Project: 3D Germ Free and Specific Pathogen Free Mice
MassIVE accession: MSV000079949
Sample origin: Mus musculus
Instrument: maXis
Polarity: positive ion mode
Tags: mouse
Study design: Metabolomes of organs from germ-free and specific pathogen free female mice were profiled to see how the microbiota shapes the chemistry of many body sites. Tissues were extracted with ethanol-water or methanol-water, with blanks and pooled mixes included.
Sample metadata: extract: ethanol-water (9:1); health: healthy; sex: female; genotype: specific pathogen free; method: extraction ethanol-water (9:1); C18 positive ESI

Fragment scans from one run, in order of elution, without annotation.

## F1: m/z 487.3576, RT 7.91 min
(131.9703,13%); (140.9913,14%); (184.0859,13%);
(193.0086,15%); (215.1246,13%); (225.0654,15%);
(231.0875,15%); (242.2984,14%); (250.0613,13%);
(343.2334,15%); (355.2170,15%); (401.1562,15%);
(485.3455,17%); (487.3616,100%)

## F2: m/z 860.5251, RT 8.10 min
(111.0458,7%); (129.0521,8%); (184.0726,100%);
(184.1026,8%); (185.0757,10%); (314.2622,7%);
(377.2663,39%); (418.2478,8%); (584.6260,8%);
(856.5586,11%); (857.5704,13%); (858.5017,7%);
(858.5698,11%); (860.5370,10%)

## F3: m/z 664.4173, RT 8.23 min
(124.9969,7%); (184.0723,100%); (184.1004,10%);
(227.1306,7%); (252.9298,8%); (331.2261,20%);
(332.2409,8%); (336.9644,7%); (355.2176,8%);
(355.2878,7%); (387.1461,7%); (478.3242,7%);
(546.3970,8%); (664.4115,11%)

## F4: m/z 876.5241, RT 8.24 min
(104.1045,10%); (184.0737,100%); (185.0754,13%);
(313.2700,13%); (341.3023,20%); (354.0375,11%);
(498.8295,11%); (578.2693,11%); (663.4172,12%);
(688.4716,10%); (819.4740,16%); (855.5790,11%);
(874.5038,11%); (874.5768,19%)

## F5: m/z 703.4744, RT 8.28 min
(89.0612,11%); (183.8242,10%); (184.0737,100%);
(248.9240,11%); (331.2208,16%); (335.3055,10%);
(378.2675,10%); (391.2432,12%); (391.2987,9%);
(404.2787,10%); (509.9360,10%); (673.5049,10%);
(701.4613,12%); (703.4736,61%)

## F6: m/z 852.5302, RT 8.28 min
(95.0861,6%); (124.9967,7%); (184.0727,100%);
(185.0759,8%); (331.2700,7%); (359.1382,6%);
(412.2636,6%); (479.3936,9%); (667.4431,16%);
(793.4515,8%); (832.4884,7%); (836.5433,7%);
(838.5692,6%); (852.5363,12%)

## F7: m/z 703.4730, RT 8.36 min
(122.1087,14%); (146.9824,12%); (183.1400,12%);
(184.0715,89%); (186.0786,14%); (223.0531,14%);
(302.1448,13%); (342.3055,13%); (343.1621,15%);
(383.7341,13%); (391.3061,19%); (456.2884,14%);
(701.4500,14%); (703.4722,100%)

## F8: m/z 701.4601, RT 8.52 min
(103.8593,17%); (184.0741,100%); (189.0138,15%);
(266.0903,17%); (339.2122,14%); (345.2727,16%);
(349.1990,14%); (371.0997,14%); (391.2431,21%);
(413.2214,19%); (417.9181,15%); (495.4168,14%);
(699.4394,18%); (701.4592,61%)

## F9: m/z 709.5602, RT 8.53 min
(184.0711,9%); (324.7509,4%); (339.2930,4%);
(351.2481,13%); (353.2657,100%); (354.2701,16%);
(355.2709,5%); (376.2717,4%); (379.2825,91%);
(379.3316,4%); (379.3443,5%); (380.2842,24%);
(381.2878,4%); (707.5087,5%)

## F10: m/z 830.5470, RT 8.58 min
(104.1165,6%); (184.0713,100%); (185.0781,6%);
(185.0862,7%); (220.1416,6%); (313.2771,8%);
(333.2478,9%); (341.3062,11%); (371.2216,8%);
(467.3445,6%); (655.4733,8%); (813.5359,13%);
(828.5358,10%); (830.5567,9%)

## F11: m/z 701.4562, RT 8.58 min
(91.0533,16%); (184.0734,100%); (319.0367,16%);
(333.2030,23%); (333.2392,37%); (334.2466,21%);
(345.2393,17%); (347.1252,16%); (349.2081,29%);
(349.2720,25%); (392.2785,20%); (518.4102,17%);
(699.4457,16%); (701.4590,86%)

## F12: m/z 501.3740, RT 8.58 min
(169.1548,9%); (192.0207,9%); (196.1053,8%);
(211.9983,8%); (222.1607,8%); (231.0900,7%);
(237.1304,7%); (246.0876,7%); (249.1751,8%);
(299.1878,8%); (333.2231,8%); (381.1922,7%);
(468.2861,8%); (501.3727,100%)

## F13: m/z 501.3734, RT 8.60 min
(125.0590,11%); (142.9488,11%); (145.1231,8%);
(251.1810,11%); (284.2601,11%); (295.1067,9%);
(303.1966,12%); (333.2464,8%); (355.0625,8%);
(411.2350,11%); (426.2692,12%); (457.2758,15%);
(499.3542,18%); (501.3717,100%)

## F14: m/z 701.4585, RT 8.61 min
(126.0569,12%); (161.1289,13%); (181.9531,13%);
(184.0736,55%); (262.0487,12%); (333.2366,23%);
(335.2213,20%); (346.2406,15%); (391.3089,16%);
(393.2653,12%); (641.3695,18%); (698.2851,14%);
(699.4397,13%); (701.4587,100%)

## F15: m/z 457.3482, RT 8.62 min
(95.0862,11%); (134.1024,15%); (179.1088,16%);
(204.2387,12%); (211.9985,12%); (222.2231,9%);
(245.9599,12%); (263.0894,13%); (291.1149,10%);
(315.1644,14%); (337.2014,11%); (361.2317,10%);
(413.2535,12%); (457.3476,100%)

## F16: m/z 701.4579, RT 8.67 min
(184.0723,69%); (194.0732,11%); (333.2015,12%);
(343.2221,12%); (347.2603,15%); (379.2771,17%);
(488.9693,12%); (505.8558,12%); (517.3869,24%);
(518.3871,17%); (641.4113,16%); (642.4061,13%);
(699.4537,17%); (701.4609,100%)

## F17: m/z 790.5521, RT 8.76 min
(87.0987,10%); (175.1300,8%); (184.0726,100%);
(185.0740,12%); (264.8303,7%); (341.3086,11%);
(605.5378,8%); (606.6010,8%); (627.4478,7%);
(648.4868,9%); (772.5517,12%); (788.5855,9%);
(788.6204,9%); (790.5478,13%)

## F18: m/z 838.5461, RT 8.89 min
(119.0834,13%); (184.0731,100%); (185.0738,23%);
(192.9228,12%); (308.8758,12%); (323.8735,12%);
(383.2758,14%); (475.3551,12%); (543.4225,14%);
(695.4807,12%); (697.5037,14%); (794.4589,16%);
(836.6035,16%); (838.5571,23%)

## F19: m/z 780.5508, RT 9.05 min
(97.1030,19%); (109.0997,18%); (146.9826,59%);
(184.0733,100%); (472.9088,18%); (575.4935,33%);
(597.4824,67%); (598.4933,47%); (709.4233,19%);
(721.4682,41%); (722.6095,18%); (723.4732,18%);
(777.1501,20%); (780.5451,79%)

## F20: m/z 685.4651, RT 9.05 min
(89.0593,16%); (206.1534,17%); (317.2122,16%);
(335.2110,20%); (337.2631,13%); (353.7938,14%);
(374.2881,14%); (391.2361,16%); (415.2032,16%);
(455.3129,12%); (519.2886,14%); (679.8447,20%);
(682.4341,13%); (685.4603,100%)

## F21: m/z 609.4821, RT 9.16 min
(172.0082,8%); (191.0855,9%); (203.1039,7%);
(208.9646,8%); (209.0882,9%); (327.2263,100%);
(328.2301,24%); (329.2272,8%); (329.6840,7%);
(341.2985,7%); (345.1913,7%); (543.3123,7%);
(607.3709,13%); (607.4243,7%)

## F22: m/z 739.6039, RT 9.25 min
(167.0673,11%); (177.1324,10%); (184.0714,42%);
(185.0842,10%); (198.1010,15%); (224.1863,10%);
(254.9826,10%); (272.2476,10%); (365.8871,9%);
(381.2965,100%); (382.2971,40%); (391.9130,10%);
(395.3363,10%); (736.5272,10%)

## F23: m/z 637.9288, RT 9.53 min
(197.1143,35%); (200.1213,100%); (203.1245,71%);
(233.1768,29%); (261.1682,41%); (284.8101,28%);
(298.2430,31%); (341.2210,28%); (345.2131,27%);
(355.3211,30%); (438.9664,26%); (499.3351,33%);
(544.3257,28%); (632.4114,27%)

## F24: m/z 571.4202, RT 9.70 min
(87.0451,11%); (121.0987,12%); (213.1148,10%);
(242.2832,10%); (282.8218,14%); (286.2992,10%);
(288.1892,11%); (319.1337,12%); (327.2278,11%);
(366.1198,13%); (485.7928,11%); (528.4766,11%);
(568.6689,10%); (571.4170,100%)

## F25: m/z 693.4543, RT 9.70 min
(107.0788,11%); (108.0830,14%); (109.1021,14%);
(131.0403,11%); (216.9217,13%); (282.2805,17%);
(297.1979,11%); (349.9990,11%); (540.5682,11%);
(545.4181,13%); (551.4327,11%); (691.4716,23%);
(691.9460,14%); (693.4532,100%)

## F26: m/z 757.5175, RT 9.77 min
(117.0885,8%); (184.0728,100%); (185.0764,11%);
(186.1219,15%); (200.1206,6%); (276.8424,6%);
(349.2735,5%); (354.2208,5%); (387.2440,5%);
(591.4124,6%); (599.5131,6%); (738.4010,6%);
(755.4727,6%); (755.5446,9%)

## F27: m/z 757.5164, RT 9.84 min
(164.1508,5%); (175.1270,7%); (175.1693,4%);
(184.0721,100%); (185.0802,7%); (186.1215,12%);
(187.1271,4%); (189.1229,4%); (215.1476,10%);
(233.1759,7%); (331.2267,4%); (471.4964,4%);
(530.8081,5%); (722.5350,4%)

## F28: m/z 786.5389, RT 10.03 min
(108.0806,14%); (157.1214,17%); (166.1256,13%);
(175.1316,22%); (184.0725,100%); (185.0764,19%);
(215.1389,13%); (390.2538,13%); (452.7423,15%);
(611.4133,13%); (782.5512,13%); (782.6108,19%);
(783.5637,22%); (784.5712,25%)

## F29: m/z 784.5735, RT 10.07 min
(82.0338,13%); (117.0896,27%); (124.0846,12%);
(146.9794,18%); (174.1397,13%); (184.0744,100%);
(186.1226,10%); (278.2035,12%); (577.5255,10%);
(597.4221,11%); (600.5054,10%); (699.4635,13%);
(724.4918,13%); (782.5667,11%)

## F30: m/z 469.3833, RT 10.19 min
(138.9027,11%); (151.0324,12%); (170.0272,13%);
(189.0163,10%); (254.2432,12%); (284.8168,10%);
(292.9082,11%); (349.2990,13%); (363.7224,12%);
(367.4015,12%); (378.0356,13%); (402.2390,12%);
(467.2918,11%); (469.3869,100%)

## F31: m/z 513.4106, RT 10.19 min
(89.0631,9%); (135.0025,8%); (174.8773,9%);
(184.8877,14%); (203.1491,9%); (205.1401,8%);
(283.2594,8%); (289.1102,7%); (318.8041,7%);
(326.2529,9%); (371.1604,8%); (417.2473,8%);
(451.0938,8%); (513.4083,100%)

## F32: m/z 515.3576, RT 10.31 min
(157.1296,18%); (190.9043,22%); (213.0303,12%);
(224.2132,10%); (233.1104,10%); (244.8578,12%);
(337.8079,11%); (363.7821,11%); (366.3132,11%);
(455.3689,10%); (467.4156,11%); (499.3138,10%);
(513.4115,24%); (515.3557,100%)

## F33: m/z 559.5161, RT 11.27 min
(135.0014,18%); (158.9644,17%); (176.0673,21%);
(197.0610,16%); (205.1512,18%); (232.9792,17%);
(256.0687,18%); (311.3043,17%); (355.9317,19%);
(394.2688,19%); (490.9127,21%); (542.8420,29%);
(557.4213,16%); (559.5119,100%)

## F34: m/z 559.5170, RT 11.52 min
(157.1256,10%); (180.8794,9%); (182.9842,9%);
(184.9740,9%); (203.1263,10%); (216.9237,11%);
(249.7558,9%); (255.0710,9%); (352.7960,9%);
(449.0902,9%); (546.7165,9%); (557.4382,10%);
(557.4855,16%); (559.5177,100%)

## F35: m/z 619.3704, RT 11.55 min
(101.9337,16%); (204.9271,14%); (213.9774,17%);
(264.2722,14%); (287.1236,14%); (320.9008,16%);
(320.9720,14%); (337.1327,13%); (489.2995,14%);
(554.5221,15%); (573.3505,23%); (616.5791,15%);
(617.4130,32%); (619.3631,100%)

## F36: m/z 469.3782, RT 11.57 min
(134.0150,28%); (135.0005,33%); (184.9758,33%);
(212.9925,37%); (268.9970,37%); (287.1771,48%);
(343.2159,34%); (345.2467,30%); (353.1851,34%);
(397.3386,30%); (425.3673,30%); (467.3905,33%);
(467.5616,44%); (469.3848,100%)

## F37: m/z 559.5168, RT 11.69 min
(90.9799,14%); (134.0909,17%); (135.8553,18%);
(163.0043,12%); (226.9478,12%); (243.1311,15%);
(316.0119,13%); (325.1016,16%); (343.8076,14%);
(493.2198,12%); (515.3248,23%); (518.3110,15%);
(556.3434,17%); (559.5226,100%)

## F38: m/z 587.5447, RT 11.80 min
(80.9466,13%); (135.0092,13%); (235.1350,13%);
(266.9913,18%); (281.2903,12%); (302.0925,12%);
(302.9742,14%); (351.1840,13%); (371.1554,15%);
(455.1461,14%); (501.0140,15%); (543.4572,15%);
(585.5121,13%); (587.5457,100%)

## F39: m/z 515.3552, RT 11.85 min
(116.0811,12%); (126.0083,10%); (165.1028,11%);
(194.0266,10%); (211.0971,11%); (312.8828,11%);
(314.3508,10%); (317.1590,10%); (408.8498,12%);
(460.4191,10%); (466.1525,11%); (469.3060,13%);
(512.4034,10%); (515.3567,100%)

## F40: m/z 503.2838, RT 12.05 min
(90.9757,13%); (127.0343,14%); (158.9590,13%);
(175.0275,16%); (181.0135,13%); (185.8922,17%);
(196.1056,15%); (198.9946,16%); (337.2747,15%);
(366.9642,14%); (399.2337,13%); (457.2785,53%);
(501.3468,13%); (503.2847,100%)

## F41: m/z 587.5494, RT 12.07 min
(82.9476,16%); (158.9644,26%); (163.0125,15%);
(177.0906,18%); (184.9831,15%); (216.9248,16%);
(218.9144,14%); (250.8704,14%); (308.0947,16%);
(335.1943,14%); (347.0194,14%); (410.1533,15%);
(565.3868,17%); (587.5468,100%)

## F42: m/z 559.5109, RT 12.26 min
(124.9783,16%); (135.0031,16%); (162.0478,20%);
(172.0306,16%); (226.9479,19%); (313.1857,19%);
(357.1381,18%); (430.1294,18%); (457.2802,16%);
(504.2930,20%); (513.4496,16%); (515.3234,30%);
(557.4512,27%); (559.5105,100%)

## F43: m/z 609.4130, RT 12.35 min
(87.0446,14%); (90.9744,12%); (139.0688,14%);
(158.9622,18%); (162.0636,15%); (165.1580,17%);
(176.0065,12%); (176.1331,13%); (180.9807,12%);
(296.8708,15%); (421.2393,13%); (422.0965,12%);
(563.2321,12%); (609.4096,100%)

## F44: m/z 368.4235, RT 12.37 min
(95.0820,7%); (184.1690,10%); (185.8860,7%);
(201.1363,7%); (223.0885,7%); (225.9569,9%);
(234.1942,9%); (261.3182,7%); (273.1132,7%);
(313.0355,8%); (324.3225,35%); (325.3228,11%);
(349.3130,7%); (368.4212,100%)

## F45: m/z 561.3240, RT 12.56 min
(158.9625,20%); (164.0288,13%); (221.0159,14%);
(270.2506,12%); (476.4394,13%); (493.9623,12%);
(515.4282,14%); (516.3423,15%); (520.7447,13%);
(558.4588,13%); (559.3253,15%); (559.3768,56%);
(559.5139,100%); (561.3258,65%)

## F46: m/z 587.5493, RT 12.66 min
(90.9785,18%); (158.9634,13%); (176.0942,15%);
(179.1090,16%); (216.9207,26%); (226.9493,21%);
(242.8432,15%); (247.1244,13%); (311.8807,12%);
(399.7438,13%); (401.1082,12%); (568.9240,12%);
(585.4051,14%); (587.5496,100%)

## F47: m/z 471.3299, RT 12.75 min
(134.0245,15%); (134.9928,16%); (162.0518,17%);
(216.9246,14%); (245.1040,15%); (255.0308,19%);
(261.9532,14%); (333.2279,14%); (402.2882,19%);
(425.2982,16%); (456.3586,13%); (467.3763,16%);
(469.3727,15%); (471.3279,100%)

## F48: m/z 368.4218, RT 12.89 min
(113.0419,3%); (113.1285,5%); (135.1257,4%);
(163.0009,4%); (184.1875,4%); (184.8923,3%);
(193.1205,3%); (242.9253,4%); (249.8648,3%);
(255.1430,5%); (256.9529,4%); (324.3220,13%);
(329.1302,3%); (368.4213,100%)

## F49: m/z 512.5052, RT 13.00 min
(90.9707,33%); (97.1058,33%); (143.0184,76%);
(143.1055,30%); (158.9901,36%); (184.8866,46%);
(203.0658,34%); (256.2631,46%); (283.2650,45%);
(305.9016,30%); (406.0268,31%); (443.1617,33%);
(461.2960,30%); (512.4995,100%)

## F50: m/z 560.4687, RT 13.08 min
(85.0679,53%); (104.9986,76%); (126.0969,69%);
(168.0859,66%); (184.0640,77%); (269.1432,74%);
(415.8958,89%); (513.4249,66%); (515.3188,61%);
(516.3242,61%); (539.4202,61%); (552.9296,97%);
(557.4447,54%); (558.3768,100%)

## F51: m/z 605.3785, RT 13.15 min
(158.9711,13%); (162.0563,12%); (176.0649,16%);
(352.7999,11%); (412.4816,12%); (469.5731,16%);
(537.3918,100%); (538.3983,52%); (539.4068,25%);
(540.4058,13%); (587.3093,11%); (602.5324,12%);
(603.4086,17%); (603.5001,12%)

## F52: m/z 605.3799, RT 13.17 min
(90.0886,8%); (120.9870,7%); (149.1307,6%);
(157.0923,6%); (200.9487,8%); (331.1115,7%);
(374.9890,7%); (403.2289,7%); (537.3924,100%);
(537.4557,10%); (537.5442,8%); (538.3961,32%);
(539.3940,10%); (603.4122,17%)
